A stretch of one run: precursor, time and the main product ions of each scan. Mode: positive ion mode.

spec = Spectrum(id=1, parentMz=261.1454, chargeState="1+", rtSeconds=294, peakList=[(193.0019, 68), (188.1187, 53), (183.0469, 74), (160.9648, 66), (159.1991, 45), (149.9964, 47), (149.0228, 64), (137.0955, 54), (132.9690, 52), (121.1014, 69), (120.0804, 96), (114.0552, 59), (109.1008, 50), (95.0855, 100), (93.0701, 78), (61.0401, 99)])

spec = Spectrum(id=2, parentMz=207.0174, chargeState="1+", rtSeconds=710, peakList=[(190.0962, 4), (184.0015, 13), (167.0564, 2), (166.0974, 3), (165.9908, 6), (165.1136, 5), (156.9907, 6), (155.9747, 4), (153.9590, 2), (149.0707, 2), (148.0865, 5), (138.9805, 4), (133.9746, 38), (124.0869, 4), (116.9723, 5), (115.9640, 100), (84.9597, 4), (80.9478, 2)])

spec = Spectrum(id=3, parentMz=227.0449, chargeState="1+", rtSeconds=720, peakList=[(186.0185, 5), (181.0130, 12), (163.9648, 5), (163.0025, 100), (162.0071, 5), (161.9694, 12), (144.9919, 30), (135.0075, 18), (120.9807, 5), (119.9967, 6), (117.9796, 11), (116.9970, 16), (116.9719, 4), (114.9563, 5), (102.9701, 12), (101.9861, 6), (98.9865, 14), (84.9597, 50)])

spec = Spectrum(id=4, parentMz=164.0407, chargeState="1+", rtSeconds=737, peakList=[(164.0412, 37), (141.0249, 100), (140.9723, 8), (139.9819, 9), (139.0291, 7), (138.9811, 4), (135.0076, 19), (132.9694, 6), (120.9810, 7), (119.9751, 9), (118.9671, 10), (116.9971, 14), (113.9636, 8), (102.9701, 12), (100.0757, 5), (98.9865, 7), (84.9597, 46), (61.0400, 11)])

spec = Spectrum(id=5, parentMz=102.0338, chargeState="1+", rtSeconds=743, peakList=[(88.0231, 2), (85.0284, 4), (84.0808, 1), (84.0445, 1), (79.0179, 4), (79.0094, 1), (61.0400, 100), (60.0448, 12), (59.0608, 2), (57.0339, 1), (56.9652, 7), (56.0499, 2), (55.0547, 2)])

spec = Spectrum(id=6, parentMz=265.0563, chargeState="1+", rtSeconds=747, peakList=[(210.0043, 15), (205.0246, 13), (195.9774, 8), (194.9940, 4), (181.0131, 12), (177.9670, 27), (163.0026, 100), (148.9884, 4), (144.9920, 32), (135.0077, 6), (134.9610, 5), (130.0499, 9), (116.9972, 8), (101.9860, 4), (98.9863, 5), (90.9476, 4), (84.9597, 15), (61.0400, 4)])

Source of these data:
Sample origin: Homo sapiens
Mass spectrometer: Q Exactive
Study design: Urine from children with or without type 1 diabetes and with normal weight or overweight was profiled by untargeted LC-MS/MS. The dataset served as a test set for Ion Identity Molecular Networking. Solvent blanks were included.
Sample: clinical group: no diabetes, overweight; material: urine; method: C18 RP-UHPLC, positive mode, Q Exactive
Data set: IIN - Seed Urine Data
